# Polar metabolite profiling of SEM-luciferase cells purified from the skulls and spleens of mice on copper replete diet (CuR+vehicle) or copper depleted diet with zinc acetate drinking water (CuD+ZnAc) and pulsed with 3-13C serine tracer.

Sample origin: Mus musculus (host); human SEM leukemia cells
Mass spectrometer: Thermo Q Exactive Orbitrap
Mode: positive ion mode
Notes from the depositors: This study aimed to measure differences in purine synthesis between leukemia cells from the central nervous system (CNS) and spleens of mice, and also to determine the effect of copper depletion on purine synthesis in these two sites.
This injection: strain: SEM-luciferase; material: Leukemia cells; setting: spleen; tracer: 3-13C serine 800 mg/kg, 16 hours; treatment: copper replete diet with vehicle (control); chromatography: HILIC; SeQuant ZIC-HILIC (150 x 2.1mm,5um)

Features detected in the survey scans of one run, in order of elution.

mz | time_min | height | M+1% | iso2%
138.054 | 5.16 | 3.1e5 | - | -
86.060 | 5.16 | 1.1e5 | - | -
256.169 | 5.16 | 1.0e5 | - | -
188.127 | 5.16 | 9.7e4 | - | -
145.133 | 5.16 | 9.4e4 | - | -
142.086 | 5.16 | 8.0e4 | - | -
156.138 | 5.16 | 8.0e4 | - | -
438.195 | 5.18 | 9.1e4 | - | -
135.080 | 5.18 | 7.2e4 | - | -
204.085 | 5.19 | 3.2e5 | - | -
119.084 | 5.19 | 1.4e5 | - | -
411.355 | 5.19 | 8.1e4 | - | -
157.169 | 5.21 | 4.8e5 | - | -
414.013 | 5.21 | 1.7e5 | - | -
516.004 | 5.21 | 1.4e5 | - | -
98.071 | 5.21 | 1.3e5 | - | -
204.132 | 5.21 | 1.3e5 | - | -
127.086 | 5.21 | 1.2e5 | - | -
165.113 | 5.21 | 1.1e5 | - | -
216.083 | 5.21 | 1.1e5 | - | -
152.047 | 5.21 | 1.0e5 | - | -
210.111 | 5.21 | 9.6e4 | - | -
213.096 | 5.21 | 9.2e4 | - | -
98.096 | 5.21 | 9.1e4 | - | -
193.001 | 5.21 | 8.0e4 | - | -
336.296 | 5.21 | 7.6e4 | - | -
215.136 | 5.23 | 1.0e5 | - | -
256.257 | 5.23 | 9.7e4 | - | -
127.050 | 5.23 | 9.2e4 | - | -
72.044 | 5.25 | 1.3e5 | - | -
271.087 | 5.25 | 8.8e4 | - | -
191.142 | 5.25 | 8.4e4 | - | -
144.138 | 5.27 | 9.2e4 | - | -
126.054 | 5.27 | 9.2e4 | - | -
256.148 | 5.27 | 8.0e4 | - | -
102.091 | 5.29 | 9.3e4 | - | -
227.172 | 5.29 | 8.4e4 | - | -
121.068 | 5.31 | 2.0e5 | - | -
244.087 | 5.31 | 1.2e5 | - | -
130.163 | 5.31 | 1.2e5 | - | -
439.356 | 5.31 | 9.4e4 | - | -
118.122 | 5.33 | 1.2e5 | - | -
130.153 | 5.33 | 1.1e5 | - | -
134.081 | 5.33 | 9.2e4 | - | -
163.132 | 5.33 | 8.6e4 | - | -
433.305 | 5.33 | 7.7e4 | - | -
243.093 | 5.33 | 7.6e4 | - | -
410.051 | 5.35 | 5.5e5 | - | -
496.909 | 5.37 | 9.8e4 | - | -
131.156 | 5.37 | 9.4e4 | - | -
326.994 | 5.37 | 8.8e4 | - | -
179.125 | 5.39 | 2.2e5 | - | -
751.378 | 5.39 | 1.0e5 | - | -
213.158 | 5.39 | 9.5e4 | - | -
384.291 | 5.39 | 9.3e4 | - | -
166.070 | 5.41 | 1.8e5 | - | -
158.117 | 5.41 | 1.8e5 | - | -
89.115 | 5.41 | 7.4e4 | - | -
224.110 | 5.43 | 1.5e5 | - | -
192.086 | 5.43 | 1.1e5 | - | -
210.110 | 5.43 | 1.1e5 | - | -
230.170 | 5.43 | 9.0e4 | - | -
160.017 | 5.43 | 8.7e4 | - | -
250.086 | 5.43 | 8.6e4 | - | -
378.150 | 5.43 | 8.0e4 | - | -
766.501 | 5.43 | 7.3e4 | - | -
73.076 | 5.44 | 9.0e5 | - | -
410.051 | 5.44 | 8.8e5 | - | -
347.055 | 5.44 | 5.7e5 | - | -
428.059 | 5.44 | 4.5e5 | - | -
366.048 | 5.44 | 4.1e5 | - | -
349.071 | 5.44 | 4.0e5 | - | -
140.081 | 5.44 | 3.7e5 | - | -
294.072 | 5.44 | 3.0e5 | - | -
97.076 | 5.44 | 2.9e5 | - | -
276.062 | 5.44 | 2.8e5 | - | -
409.055 | 5.44 | 2.5e5 | - | -
275.080 | 5.44 | 2.5e5 | - | -
138.066 | 5.44 | 2.1e5 | - | -
84.044 | 5.44 | 1.9e5 | - | -
166.097 | 5.44 | 1.6e5 | - | -
126.066 | 5.44 | 1.6e5 | - | -
190.107 | 5.44 | 1.5e5 | - | -
168.076 | 5.44 | 1.4e5 | - | -
202.107 | 5.44 | 1.4e5 | - | -
219.094 | 5.44 | 1.2e5 | - | -
233.061 | 5.44 | 1.2e5 | - | -
215.064 | 5.44 | 1.1e5 | - | -
443.309 | 5.44 | 1.0e5 | - | -
547.975 | 5.44 | 1.0e5 | - | -
129.065 | 5.44 | 1.0e5 | - | -
295.142 | 5.44 | 8.8e4 | - | -
172.106 | 5.44 | 8.5e4 | - | -
216.083 | 5.44 | 7.7e4 | - | -
210.059 | 5.46 | 3.5e5 | - | -
143.081 | 5.46 | 2.3e5 | - | -
103.058 | 5.46 | 2.1e5 | - | -
146.044 | 5.46 | 1.8e5 | - | -
90.055 | 5.46 | 1.5e5 | - | -
159.076 | 5.46 | 1.1e5 | - | -
228.118 | 5.46 | 9.4e4 | - | -
528.369 | 5.46 | 9.3e4 | - | -
304.288 | 5.46 | 7.4e4 | - | -
348.040 | 5.48 | 5.4e5 | - | -
174.039 | 5.48 | 5.1e5 | - | -
388.029 | 5.48 | 4.8e5 | - | -
332.047 | 5.48 | 3.9e5 | - | -
365.064 | 5.48 | 3.6e5 | - | -
384.058 | 5.48 | 2.7e5 | - | -
329.048 | 5.48 | 2.6e5 | - | -
165.086 | 5.48 | 2.0e5 | - | -
444.018 | 5.48 | 2.0e5 | - | -
583.072 | 5.48 | 1.8e5 | - | -
202.070 | 5.48 | 1.7e5 | - | -
115.050 | 5.48 | 1.6e5 | - | -
156.028 | 5.48 | 1.5e5 | - | -
426.011 | 5.48 | 1.5e5 | - | -
304.054 | 5.48 | 1.2e5 | - | -
839.003 | 5.48 | 1.1e5 | - | -
413.954 | 5.48 | 1.1e5 | - | -
242.207 | 5.48 | 9.5e4 | - | -
217.079 | 5.48 | 8.5e4 | - | -
254.205 | 5.48 | 7.1e4 | - | -
145.985 | 5.50 | 9.0e4 | - | -
160.096 | 5.50 | 7.7e4 | - | -
146.081 | 5.50 | 7.5e4 | - | -
356.263 | 5.50 | 7.4e4 | - | -
104.070 | 5.52 | 6.0e5 | - | -
144.101 | 5.52 | 7.8e4 | - | -
442.011 | 5.52 | 7.6e4 | - | -
148.096 | 5.54 | 8.6e5 | - | -
152.056 | 5.54 | 3.2e5 | - | -
131.089 | 5.54 | 1.4e5 | - | -
196.096 | 5.54 | 1.2e5 | - | -
273.025 | 5.56 | 8.3e4 | - | -
163.147 | 5.56 | 8.1e4 | - | -
238.195 | 5.56 | 7.8e4 | - | -
224.125 | 5.56 | 7.4e4 | - | -
162.112 | 5.56 | 7.1e4 | - | -
527.401 | 5.58 | 8.1e4 | - | -
250.982 | 5.60 | 9.0e4 | - | -
86.060 | 5.60 | 8.6e4 | - | -
84.080 | 5.62 | 1.0e5 | - | -
182.189 | 5.64 | 3.8e5 | - | -
176.127 | 5.64 | 1.5e5 | - | -
211.178 | 5.64 | 1.2e5 | - | -
396.373 | 5.64 | 1.1e5 | - | -
153.065 | 5.64 | 7.8e4 | - | -
164.091 | 5.64 | 7.4e4 | - | -
240.191 | 5.64 | 7.1e4 | - | -
164.106 | 5.66 | 7.4e4 | - | -
127.050 | 5.66 | 7.4e4 | - | -
171.095 | 5.68 | 2.5e5 | - | -
185.164 | 5.68 | 2.5e5 | - | -
736.509 | 5.68 | 8.0e4 | - | -
119.016 | 5.70 | 2.6e5 | - | -
134.117 | 5.70 | 1.9e5 | - | -
275.066 | 5.70 | 9.6e4 | - | -
421.938 | 5.70 | 9.0e4 | - | -
135.101 | 5.70 | 7.4e4 | - | -
326.994 | 5.70 | 7.2e4 | - | -
118.122 | 5.71 | 1.4e5 | - | -
275.079 | 5.73 | 1.3e5 | - | -
162.008 | 5.73 | 1.2e5 | - | -
114.066 | 5.73 | 8.3e4 | - | -
198.075 | 5.73 | 7.8e4 | - | -
349.071 | 5.75 | 4.2e5 | - | -
146.117 | 5.75 | 3.1e5 | - | -
128.034 | 5.75 | 1.3e5 | - | -
142.122 | 5.75 | 1.0e5 | - | -
393.271 | 5.75 | 8.6e4 | - | -
118.091 | 5.75 | 8.1e4 | - | -
126.054 | 5.75 | 7.1e4 | - | -
77.091 | 5.77 | 8.8e5 | - | -
73.084 | 5.77 | 1.0e5 | - | -
285.196 | 5.77 | 8.8e4 | - | -
188.127 | 5.77 | 8.0e4 | - | -
123.080 | 5.77 | 7.7e4 | - | -
466.878 | 5.79 | 2.7e5 | - | -
443.309 | 5.79 | 1.0e5 | - | -
780.558 | 5.79 | 8.8e4 | - | -
146.153 | 5.79 | 7.8e4 | - | -
328.991 | 5.81 | 7.8e4 | - | -
545.996 | 5.83 | 1.5e5 | - | -
305.145 | 5.83 | 1.2e5 | - | -
163.132 | 5.83 | 1.1e5 | - | -
753.530 | 5.83 | 7.3e4 | - | -
118.081 | 5.85 | 1.7e5 | - | -
123.096 | 5.85 | 1.7e5 | - | -
242.218 | 5.85 | 1.2e5 | - | -
199.143 | 5.85 | 1.0e5 | - | -
95.060 | 5.85 | 9.9e4 | - | -
324.276 | 5.85 | 9.2e4 | - | -
191.142 | 5.85 | 8.0e4 | - | -
116.066 | 5.87 | 2.9e5 | - | -
116.066 | 5.87 | 1.9e5 | - | -
118.082 | 5.87 | 1.3e5 | - | -
840.538 | 5.87 | 7.6e4 | - | -
200.127 | 5.89 | 7.9e4 | - | -
370.312 | 5.89 | 7.3e4 | - | -
